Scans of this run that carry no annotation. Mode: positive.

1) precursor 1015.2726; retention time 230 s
177.0549 [7.20]
287.0551 [100.00]
288.0581 [14.76]
303.0511 [13.20]
463.0873 [88.72]
464.0906 [23.47]
465.0933 [4.06]
551.1038 [3.89]
575.1711 [5.15]

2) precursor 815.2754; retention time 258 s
153.0557 [20.30]
163.0397 [12.98]
177.0545 [28.52]
191.1428 [14.34]
307.0965 [18.96]
339.1223 [44.21]
340.1228 [9.97]
435.1988 [10.64]
479.1899 [100.00]
480.1942 [30.81]

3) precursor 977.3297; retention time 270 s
163.0389 [100.00]
164.0424 [9.54]
177.0545 [72.75]
178.0591 [6.11]
181.0495 [5.80]
307.0808 [5.83]
325.0923 [18.27]
339.1070 [24.71]
340.1109 [5.67]
587.2100 [4.64]

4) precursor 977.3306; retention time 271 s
163.0387 [100.00]
164.0417 [12.71]
177.0546 [73.39]
178.0586 [7.52]
181.0494 [6.26]
307.0825 [5.11]
325.0920 [23.57]
339.1068 [24.44]
340.1106 [5.26]
587.2107 [4.35]

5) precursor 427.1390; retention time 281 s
137.0596 [100.00]
161.0593 [23.02]
199.0762 [24.52]
231.0808 [29.81]
259.0756 [32.79]
260.0835 [31.74]
263.1073 [22.75]
276.0769 [18.27]
291.1017 [75.20]
292.1067 [19.37]

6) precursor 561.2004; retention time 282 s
145.0284 [13.31]
177.0546 [100.00]
178.0574 [12.07]
181.0488 [4.94]
321.0973 [4.22]
339.1096 [6.09]

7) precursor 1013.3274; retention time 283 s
163.0380 [54.10]
177.0548 [48.49]
178.0589 [5.32]
181.0468 [6.47]
307.0837 [5.22]
325.0944 [7.71]
339.1079 [11.13]
493.1133 [6.32]
515.1519 [4.70]
1013.3289 [100.00]

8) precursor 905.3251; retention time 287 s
153.0542 [32.45]
163.0379 [32.76]
177.0536 [100.00]
178.0566 [14.10]
307.0959 [28.42]
308.0955 [11.81]
339.1209 [68.46]
341.1362 [11.66]
351.1263 [17.53]
507.2177 [12.79]

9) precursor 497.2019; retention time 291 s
163.0406 [6.26]
175.0755 [67.43]
176.0788 [7.08]
177.0538 [5.38]
193.0873 [3.99]
213.1268 [27.98]
214.1311 [8.92]
231.1385 [100.00]
232.1411 [19.29]
296.0632 [4.34]

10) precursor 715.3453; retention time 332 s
123.0409 [7.71]
163.0389 [36.96]
197.0773 [8.75]
339.0886 [10.49]
355.1508 [18.77]
367.0803 [13.56]
367.1661 [9.65]
369.1665 [100.00]
370.1717 [33.98]
537.1367 [28.12]

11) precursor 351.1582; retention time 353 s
121.0995 [2.94]
163.0731 [3.19]
165.0563 [3.44]
165.0896 [4.31]
177.0918 [2.73]
193.0815 [3.27]
291.1528 [4.80]
323.1604 [13.35]
349.1876 [3.22]
351.1565 [100.00]

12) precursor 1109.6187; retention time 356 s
385.1989 [100.00]
386.2020 [22.35]
387.2055 [3.72]
403.2092 [51.90]
404.2124 [11.01]
747.4078 [6.73]
748.4102 [3.19]

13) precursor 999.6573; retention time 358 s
283.2054 [27.86]
284.2097 [5.26]
299.2006 [96.24]
300.2034 [18.93]
301.2153 [10.11]
317.2106 [40.09]
318.2153 [7.93]
345.2063 [100.00]
346.2113 [21.78]
363.2177 [11.87]

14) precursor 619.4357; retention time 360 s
283.2055 [8.29]
331.9543 [11.92]
393.9717 [19.90]
413.9786 [11.32]
415.9728 [11.89]
455.9886 [16.81]
475.9944 [20.65]
477.9902 [37.16]
540.0071 [100.00]
558.0165 [33.98]

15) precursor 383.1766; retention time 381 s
95.0876 [32.78]
123.0435 [40.61]
137.0572 [52.40]
137.0977 [35.30]
139.0098 [29.69]
223.0939 [30.83]
255.1239 [30.83]
311.1510 [35.30]
321.1485 [100.00]
381.1780 [41.47]

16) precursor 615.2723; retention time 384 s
123.0416 [9.55]
137.0605 [5.79]
197.0775 [5.70]
209.0771 [5.77]
297.1478 [9.41]
301.1823 [5.70]
319.1298 [100.00]
320.1326 [12.54]
323.1613 [47.34]
341.1708 [5.03]

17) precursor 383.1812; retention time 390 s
121.0638 [10.71]
123.0417 [10.08]
135.0811 [8.82]
137.0573 [8.29]
137.0948 [6.16]
161.1307 [5.48]
177.0901 [6.11]
193.0832 [5.48]
197.0766 [6.74]
383.1831 [100.00]

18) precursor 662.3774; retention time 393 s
215.1066 [7.82]
243.1380 [9.01]
267.1745 [22.14]
285.1853 [100.00]
286.1886 [26.22]
289.1436 [6.94]
303.1956 [21.08]
313.1801 [4.95]
331.1909 [88.09]
332.1938 [24.80]

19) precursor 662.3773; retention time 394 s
215.1066 [7.10]
243.1380 [7.77]
267.1747 [18.85]
285.1851 [100.00]
286.1887 [21.19]
289.1435 [5.80]
303.1957 [16.88]
313.1800 [4.15]
331.1906 [86.52]
332.1938 [19.25]

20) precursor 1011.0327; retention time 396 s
353.1728 [100.00]
354.1763 [17.57]
371.1833 [10.07]
683.3557 [6.88]

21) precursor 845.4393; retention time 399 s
285.1848 [96.48]
446.2490 [42.14]
446.7487 [27.69]
469.2498 [100.00]
469.7501 [46.83]
470.2554 [32.57]
492.2521 [83.79]
492.7544 [49.00]
515.2543 [64.26]
515.7552 [40.14]

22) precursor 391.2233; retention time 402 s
191.1066 [16.65]
215.1077 [37.21]
225.1275 [18.57]
243.1384 [18.05]
267.1747 [54.15]
285.1848 [100.00]
286.1886 [24.01]
307.1672 [38.40]
331.1894 [20.37]
353.1719 [82.62]

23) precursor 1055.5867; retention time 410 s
367.1886 [100.00]
368.1923 [24.34]
369.1935 [3.60]
385.1954 [3.69]
711.3877 [10.61]
712.3939 [5.87]

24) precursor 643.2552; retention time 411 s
163.0386 [12.30]
267.1208 [11.29]
267.1740 [6.20]
271.1136 [6.04]
283.1692 [6.24]
367.1888 [6.81]
417.2059 [8.98]
463.2118 [100.00]
464.2141 [25.27]
465.2146 [5.23]

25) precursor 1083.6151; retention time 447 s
391.1858 [100.00]
392.1891 [21.19]
737.3997 [16.65]
738.4032 [8.60]

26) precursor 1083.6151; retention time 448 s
391.1861 [100.00]
392.1897 [24.52]
393.1934 [3.25]
737.4002 [19.97]
738.4057 [9.34]

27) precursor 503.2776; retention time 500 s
109.1010 [8.21]
123.0412 [8.39]
181.0867 [4.16]
197.0774 [5.57]
307.1684 [32.10]
308.1688 [6.45]
353.1723 [100.00]
354.1756 [18.68]
371.1820 [7.90]
503.2756 [20.64]

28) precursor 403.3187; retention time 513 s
95.0850 [10.44]
97.0641 [8.25]
115.9630 [6.07]
121.0626 [9.85]
123.0404 [15.28]
123.0828 [9.85]
137.0581 [7.03]
271.1161 [7.35]
401.3034 [7.72]
403.3184 [100.00]

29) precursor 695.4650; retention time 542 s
123.0412 [14.77]
193.0822 [14.88]
195.1013 [18.10]
209.0779 [27.56]
253.1037 [15.54]
261.2215 [23.03]
381.1877 [14.33]
397.1839 [18.71]
597.4909 [100.00]
598.4918 [40.09]

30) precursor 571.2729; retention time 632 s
123.0411 [100.00]
137.0582 [52.69]
181.0836 [67.48]
195.0990 [51.95]
197.0784 [65.77]
209.0778 [64.65]
237.1109 [42.04]
295.1551 [38.72]
311.1469 [66.60]
329.1578 [46.97]

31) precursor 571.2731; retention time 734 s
123.0410 [100.00]
137.0567 [79.74]
181.0821 [64.65]
193.0836 [55.03]
195.0978 [70.17]
197.0782 [69.29]
209.0773 [73.78]
237.1081 [55.32]
267.1214 [65.43]
311.1456 [58.01]

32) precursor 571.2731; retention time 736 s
123.0417 [100.00]
137.0569 [71.44]
181.0837 [79.49]
197.0785 [80.76]
209.0789 [77.64]
237.1087 [79.79]
253.1044 [54.20]
295.1526 [51.66]
311.1455 [51.12]
329.1543 [63.04]

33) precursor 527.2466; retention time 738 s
123.0415 [100.00]
137.0565 [39.38]
179.0689 [55.86]
181.0831 [58.15]
197.0783 [54.39]
209.0778 [74.32]
237.1100 [52.00]
265.1057 [30.91]
267.1206 [43.53]
283.1149 [33.25]

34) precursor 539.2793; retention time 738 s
123.0415 [100.00]
137.0569 [54.74]
181.0831 [56.20]
193.0843 [43.53]
235.1310 [41.09]
237.1095 [74.02]
279.1232 [42.97]
282.2780 [80.47]
295.1146 [43.99]
537.2621 [42.65]

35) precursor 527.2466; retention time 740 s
123.0412 [100.00]
137.0573 [49.39]
181.0824 [51.81]
193.0843 [44.38]
195.1000 [34.91]
197.0781 [50.05]
209.0786 [78.76]
223.0937 [34.99]
237.1099 [48.88]
267.1182 [49.00]

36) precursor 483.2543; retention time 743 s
123.0423 [100.00]
181.0845 [43.82]
193.0838 [39.60]
195.0989 [53.08]
209.0786 [76.71]
223.0943 [40.23]
235.1298 [34.91]
237.1096 [82.81]
253.1046 [46.61]
481.2445 [42.75]

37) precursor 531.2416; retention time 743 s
123.0408 [100.00]
137.0571 [63.77]
181.0825 [41.82]
195.0991 [31.01]
197.0789 [64.79]
209.0791 [38.94]
211.0946 [27.00]
237.1099 [53.17]
271.1142 [26.95]
529.4216 [38.72]

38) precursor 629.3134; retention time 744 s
123.0413 [100.00]
137.0577 [76.61]
181.0846 [55.52]
193.0840 [47.88]
197.0783 [56.25]
209.0786 [85.69]
223.0933 [53.12]
311.1463 [47.29]
323.1484 [61.23]
329.1552 [68.80]

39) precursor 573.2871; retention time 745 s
123.0417 [100.00]
137.0573 [53.37]
181.0836 [83.35]
195.0981 [44.56]
197.0787 [56.05]
209.0787 [56.98]
237.1096 [61.04]
311.1457 [36.72]
323.1464 [40.45]
329.1570 [41.16]

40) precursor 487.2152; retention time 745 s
123.0417 [100.00]
137.0572 [40.62]
195.0970 [23.50]
197.0784 [66.65]
209.0783 [87.45]
223.0947 [41.82]
251.1263 [32.06]
255.1197 [24.16]
267.1205 [32.67]
283.1163 [35.45]

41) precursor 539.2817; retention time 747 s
123.0413 [100.00]
181.0836 [50.93]
193.0836 [48.66]
209.0783 [55.42]
223.0924 [42.75]
237.1100 [71.92]
251.1249 [39.70]
282.2797 [39.97]
295.1154 [36.87]
295.1534 [46.56]

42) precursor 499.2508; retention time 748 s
123.0409 [100.00]
137.0582 [49.32]
181.0845 [52.73]
195.0989 [45.04]
197.0789 [48.14]
209.0787 [44.36]
237.1109 [77.93]
253.1038 [35.21]
267.1207 [32.71]
295.1527 [39.65]

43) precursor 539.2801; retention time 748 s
123.0415 [100.00]
181.0832 [48.95]
195.0993 [50.39]
197.0785 [55.76]
209.0788 [72.85]
235.1300 [66.46]
237.1094 [86.08]
251.1255 [69.92]
293.1362 [54.39]
295.1522 [53.32]

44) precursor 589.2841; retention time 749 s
123.0413 [100.00]
137.0559 [58.74]
181.0836 [47.39]
195.1002 [41.21]
197.0775 [78.32]
209.0780 [39.38]
237.1102 [53.91]
267.1192 [34.96]
329.1568 [78.52]
587.5494 [46.09]

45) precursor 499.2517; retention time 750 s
123.0415 [100.00]
179.0672 [43.75]
181.0843 [59.03]
193.0839 [40.72]
195.0990 [37.74]
197.0784 [46.36]
209.0772 [50.49]
235.1298 [35.67]
237.1079 [60.99]
295.1518 [42.99]

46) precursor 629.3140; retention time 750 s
123.0414 [100.00]
137.0576 [44.02]
181.0823 [38.18]
197.0790 [69.29]
209.0777 [63.23]
237.1095 [54.54]
255.1198 [38.09]
311.1466 [42.02]
323.1456 [67.29]
329.1573 [66.02]

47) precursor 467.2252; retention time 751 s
123.0413 [100.00]
177.0883 [41.06]
179.0679 [35.50]
193.0815 [56.01]
195.1003 [42.04]
209.0801 [65.92]
223.0931 [48.24]
235.1313 [32.91]
237.1105 [46.73]
465.2370 [54.44]

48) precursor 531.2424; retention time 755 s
123.0413 [100.00]
137.0571 [78.27]
181.0822 [42.70]
197.0783 [75.68]
209.0783 [56.40]
211.0947 [42.58]
237.1098 [47.58]
255.1208 [45.31]
267.1197 [43.85]
529.4568 [48.80]

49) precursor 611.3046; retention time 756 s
123.0415 [100.00]
137.0572 [44.58]
181.0839 [62.35]
193.0839 [46.07]
197.0781 [46.75]
209.0779 [48.39]
237.1097 [69.53]
295.1507 [45.92]
323.1460 [61.82]
609.3386 [49.54]

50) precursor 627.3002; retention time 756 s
123.0406 [100.00]
137.0571 [45.02]
181.0829 [45.51]
197.0785 [56.35]
209.0788 [70.26]
237.1098 [39.06]
295.1503 [36.43]
311.1477 [39.01]
323.1471 [79.93]
329.1565 [80.37]

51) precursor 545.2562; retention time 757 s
123.0414 [100.00]
137.0571 [46.63]
181.0836 [45.65]
197.0782 [71.00]
209.0779 [80.86]
211.0934 [32.08]
223.0959 [43.38]
237.1121 [33.57]
267.1187 [48.46]
283.1152 [34.77]

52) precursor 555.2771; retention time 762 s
123.0415 [100.00]
137.0568 [42.65]
181.0831 [48.36]
195.0991 [44.56]
197.0790 [41.31]
209.0784 [62.11]
237.1089 [69.78]
251.1245 [34.69]
295.1164 [35.47]
295.1511 [39.99]

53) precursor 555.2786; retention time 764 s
123.0417 [100.00]
137.0575 [33.20]
179.0690 [28.54]
181.0832 [38.43]
193.0835 [37.35]
195.0991 [31.52]
197.0797 [33.64]
209.0782 [35.77]
237.1099 [65.58]
251.1252 [32.54]

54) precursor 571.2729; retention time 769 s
123.0419 [100.00]
137.0566 [38.72]
181.0837 [61.67]
193.0838 [38.77]
195.1004 [39.28]
197.0786 [61.52]
209.0779 [47.49]
237.1090 [50.68]
251.1254 [42.38]
295.1510 [46.92]

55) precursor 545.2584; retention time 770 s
123.0415 [100.00]
137.0569 [59.91]
181.0842 [44.63]
193.0837 [42.55]
195.0984 [41.31]
197.0784 [61.96]
209.0772 [77.20]
255.1196 [30.74]
283.1145 [44.46]
543.4358 [30.42]

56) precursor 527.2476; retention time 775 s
123.0416 [100.00]
137.0561 [32.03]
195.0974 [38.48]
197.0792 [53.61]
209.0788 [80.27]
223.0933 [31.88]
237.1097 [45.07]
267.1207 [41.77]
283.1143 [37.13]
295.1515 [36.79]

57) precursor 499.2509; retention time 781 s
123.0414 [100.00]
137.0575 [40.06]
179.0681 [31.15]
181.0822 [57.28]
193.0833 [31.54]
195.0986 [36.72]
209.0785 [40.43]
223.0934 [33.57]
237.1102 [70.31]
295.1500 [33.15]

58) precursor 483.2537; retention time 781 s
123.0418 [100.00]
137.0585 [28.64]
181.0824 [36.06]
193.0827 [45.92]
195.0986 [28.54]
197.0791 [28.42]
209.0786 [31.03]
235.1312 [29.35]
237.1097 [70.65]
295.1523 [34.86]

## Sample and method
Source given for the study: food metagenome
Instrument: maXis
Method: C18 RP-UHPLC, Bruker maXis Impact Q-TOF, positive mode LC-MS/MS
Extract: ethanol
Material: food and beverage
Study: Global Foodomics dataset 3500
Tags: food
Repository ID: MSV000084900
